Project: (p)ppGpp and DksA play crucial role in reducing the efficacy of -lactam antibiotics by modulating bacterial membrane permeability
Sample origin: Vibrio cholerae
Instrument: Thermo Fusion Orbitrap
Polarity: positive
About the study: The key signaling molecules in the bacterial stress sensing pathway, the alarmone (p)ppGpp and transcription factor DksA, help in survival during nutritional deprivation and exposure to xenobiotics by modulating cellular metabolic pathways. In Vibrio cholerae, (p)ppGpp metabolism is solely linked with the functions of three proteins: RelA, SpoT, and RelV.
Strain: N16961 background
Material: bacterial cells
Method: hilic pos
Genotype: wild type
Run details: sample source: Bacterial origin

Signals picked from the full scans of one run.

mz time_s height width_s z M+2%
531.408 1187 2.8e4 20 1 -
427.378 1187 1.8e4 25 - -
444.405 1187 1.5e4 28 - -
284.805 1187 7.0e3 14 - -
465.334 1187 6.4e3 11 - -
353.222 1189 4.7e4 16 1 -
462.361 1189 1.6e4 25 - -
96.045 1189 6.4e3 12 - -
388.720 1189 6.2e3 41 - -
181.170 1191 9.2e4 18 - -
690.507 1191 2.2e4 16 1 -
139.123 1193 4.3e4 30 - -
169.076 1193 1.2e4 14 - -
483.291 1193 9.8e3 25 - -
716.523 1193 9.5e3 20 - -
288.290 1195 2.5e4 21 - -
209.201 1195 1.7e4 16 - -
237.233 1195 1.7e4 16 - -
292.793 1195 7.2e3 52 - -
207.159 1195 6.4e3 12 - -
195.186 1196 7.8e4 12 1 -
663.454 1196 7.6e4 21 1 10
153.139 1196 2.5e4 27 - -
223.217 1196 1.8e4 14 - -
97.076 1196 1.2e4 59 - -
182.173 1196 1.0e4 18 - -
548.507 1196 6.1e3 7 - -
721.507 1198 6.1e4 23 1 14
515.413 1198 3.9e4 20 1 -
701.410 1198 2.9e4 21 1 -
167.154 1198 2.8e4 25 - -
573.466 1198 1.7e4 21 1 -
364.733 1198 1.1e4 80 - -
537.166 1198 1.1e4 186 - -
175.163 1198 8.7e3 153 - -
111.092 1200 2.0e4 48 - -
276.832 1200 9.2e3 64 - -
106.065 1200 6.2e3 66 - -
537.395 1202 7.7e3 20 - -
294.790 1202 6.4e3 44 - -
520.629 1202 6.2e3 41 - -
274.274 1203 1.7e4 18 - -
334.790 1203 7.8e3 48 - -
684.203 1205 2.6e4 34 1 -
611.185 1205 9.0e3 144 - -
372.746 1205 9.0e3 62 - -
600.520 1205 8.4e3 27 - -
284.779 1205 7.4e3 92 - -
327.772 1205 7.1e3 76 - -
202.180 1207 3.7e4 53 1 -
244.792 1207 3.0e4 176 - -
302.751 1207 2.6e4 110 - -
316.727 1207 2.5e4 108 - -
376.684 1207 1.6e4 105 - -
398.673 1207 1.5e4 89 - -
366.731 1207 8.3e3 64 - -
170.859 1207 8.3e3 55 - -
352.762 1207 8.1e3 57 - -
546.653 1207 7.4e3 60 - -
362.715 1207 6.5e3 73 - -
300.753 1209 2.2e4 103 - -
400.671 1209 1.9e4 92 - -
458.629 1209 1.2e4 98 - -
152.888 1209 9.4e3 105 - -
484.653 1209 8.8e3 62 - -
500.627 1209 6.8e3 30 - -
312.762 1209 6.6e3 43 - -
306.740 1209 6.5e3 34 - -
538.163 1209 6.2e3 32 - -
163.123 1211 2.1e4 21 - -
144.138 1211 1.7e4 68 - -
374.686 1211 1.3e4 82 - -
628.551 1211 1.1e4 25 - -
308.772 1211 9.6e3 62 - -
434.642 1211 7.6e3 30 - -
236.831 1211 6.5e3 28 - -
221.111 1212 3.0e4 14 - -
368.722 1212 8.8e3 83 - -
558.585 1212 8.5e3 39 - -
360.709 1212 8.4e3 89 - -
410.720 1212 7.5e3 64 - -
686.201 1214 1.0e4 46 - -
221.138 1214 8.1e3 12 - -
538.601 1214 6.1e3 12 - -
450.616 1216 9.3e3 83 - -
235.190 1216 7.4e3 75 - -
510.580 1216 6.8e3 75 - -
323.299 1216 6.4e3 108 - -
122.097 1216 6.4e3 62 - -
758.222 1218 2.6e4 43 1 51
326.738 1218 2.1e4 778 - -
392.658 1218 1.3e4 69 - -
536.604 1218 7.3e3 53 - -
456.632 1218 6.9e3 50 - -
304.300 1219 1.3e4 48 - -
304.748 1219 1.1e4 121 - -
656.583 1219 1.0e4 30 - -
328.736 1219 7.7e3 76 - -
442.655 1219 7.6e3 18 - -
318.725 1221 2.6e4 115 - -
382.699 1221 1.5e4 83 - -
386.694 1221 1.0e4 96 - -
286.777 1221 8.2e3 82 - -
101.096 1221 6.9e3 62 - -
834.239 1221 6.5e3 14 - -
99.055 1221 6.2e3 20 - -
269.814 1223 1.0e4 85 - -
832.241 1223 1.0e4 48 - -
562.627 1223 8.0e3 66 - -
219.174 1223 7.8e3 23 - -
258.279 1225 2.2e4 12 - -
474.603 1225 9.8e3 92 - -
286.785 1225 6.6e3 66 - -
684.614 1225 6.2e3 32 - -
320.722 1227 1.4e4 98 - -
104.107 1227 7.4e3 20 - -
129.139 1227 7.2e3 62 - -
532.562 1227 6.9e3 80 - -
118.069 1227 6.5e3 18 - -
378.681 1228 1.1e4 85 - -
246.790 1228 1.1e4 107 - -
380.707 1228 7.8e3 76 - -
242.795 1232 4.4e4 114 - -
268.238 1232 1.4e4 16 - -
249.196 1232 1.0e4 12 - -
833.241 1232 8.5e3 39 - -
366.725 1232 6.6e3 21 - -
179.064 1232 6.4e3 18 - -
570.535 1232 6.4e3 66 - -
168.862 1234 2.0e4 110 - -
424.697 1234 8.9e3 66 - -
534.559 1234 8.2e3 57 - -
512.577 1234 6.8e3 21 - -
334.112 1235 2.0e4 12 - -
394.655 1235 7.1e3 44 - -
343.746 1235 6.5e3 52 - -
254.223 1237 3.5e4 14 - -
402.668 1237 1.2e4 94 - -
227.212 1237 9.0e3 20 - -
247.181 1239 1.9e4 16 - -
213.196 1241 1.8e4 16 - -
240.207 1244 2.6e4 21 - -
390.660 1248 1.1e4 92 - -
200.184 1248 7.6e3 153 - -
190.823 1248 7.5e3 87 - -
157.170 1248 7.3e3 14 - -
213.207 1250 6.3e3 67 - -
557.554 1250 6.3e3 9 - -
226.191 1251 5.3e4 32 1 -
460.626 1251 8.5e3 85 - -
606.465 1251 6.6e3 53 - -
434.313 1253 9.9e3 14 - -
703.422 1253 7.1e3 27 - -
330.949 1253 6.4e3 99 - -
185.165 1255 2.7e4 30 - -
182.190 1255 1.7e4 18 - -
448.254 1255 7.7e3 18 - -
390.729 1255 6.7e3 117 - -
139.050 1255 6.5e3 44 - -
136.112 1257 6.1e3 59 - -
212.118 1258 1.1e4 34 - -
706.353 1258 6.0e3 14 - -
199.206 1260 6.2e3 82 - -
464.661 1266 6.8e3 30 - -
308.233 1266 6.1e3 21 - -
212.176 1267 2.5e4 43 - -
206.154 1267 1.3e4 34 - -
719.396 1267 8.3e3 117 - -
735.370 1269 6.4e3 12 - -
155.154 1271 1.1e4 32 - -
289.237 1271 7.0e3 99 - -
290.269 1271 6.6e3 94 - -
205.086 1271 6.5e3 21 - -
246.160 1273 8.3e3 32 - -
198.160 1274 9.3e3 83 - -
192.175 1274 8.3e3 82 - -
524.543 1274 7.3e3 12 - -
329.765 1274 6.5e3 69 - -
752.333 1278 7.2e3 20 - -
232.144 1278 7.0e3 27 - -
191.118 1280 7.5e3 41 - -
627.492 1280 6.5e3 16 - -
532.533 1282 7.6e3 98 - -
674.406 1282 6.6e3 78 - -
703.422 1282 6.3e3 18 - -
721.393 1283 7.1e3 59 - -
179.126 1283 6.0e3 34 - -
192.138 1285 2.0e4 41 - -
145.134 1285 6.8e3 83 - -
407.692 1285 6.3e3 41 - -
413.217 1285 6.2e3 50 - -
394.347 1285 6.0e3 11 - -
555.557 1287 9.2e3 133 - -
388.731 1287 8.0e3 105 - -
556.275 1289 6.1e3 69 - -
502.244 1290 6.4e3 36 - -
438.631 1290 6.1e3 37 - -
973.170 1292 6.1e3 27 - -
178.123 1294 4.8e4 57 - -
659.440 1294 8.4e3 108 - -
955.198 1294 6.2e3 28 - -
538.162 1299 7.1e3 21 - -
179.064 1303 7.0e3 75 - -
99.055 1303 6.9e3 80 - -
627.493 1303 6.4e3 12 - -
759.222 1306 6.8e3 28 - -
974.130 1306 6.4e3 80 - -
184.144 1308 6.4e4 128 1 -
329.765 1310 7.4e3 67 - -
663.435 1310 6.7e3 133 - -
524.543 1310 6.1e3 18 - -
407.692 1312 6.5e3 48 - -
106.065 1314 6.6e3 46 - -
444.405 1315 7.1e3 21 - -
178.134 1317 1.9e4 34 - -
144.121 1317 9.2e3 112 - -
978.125 1317 6.0e3 11 - -
464.661 1324 8.2e3 30 - -
777.852 1324 7.8e3 37 - -
907.423 1324 7.3e3 23 - -
89.060 1326 6.7e3 16 - -
357.240 1326 6.0e3 36 - -
205.086 1328 7.0e3 43 - -
128.143 1330 3.0e4 34 - -
202.969 1330 7.0e3 16 - -
130.086 1333 6.1e3 28 - -
848.554 1335 7.5e3 16 - -
909.344 1335 6.5e3 25 - -
773.858 1335 6.2e3 39 - -
871.480 1335 6.2e3 52 - -
309.247 1342 7.8e3 59 - -
409.272 1344 7.1e3 37 - -
218.154 1344 6.4e3 36 - -
524.544 1345 6.4e3 39 - -
107.086 1347 6.9e3 186 - -
870.519 1347 6.0e3 11 - -
89.060 1356 7.0e3 18 - -
912.378 1356 6.2e3 53 - -
191.104 1358 6.6e3 20 - -
323.299 1360 7.9e3 11 - -
532.532 1360 6.6e3 14 - -
766.309 1365 6.7e3 50 - -
394.347 1367 6.2e3 9 - -
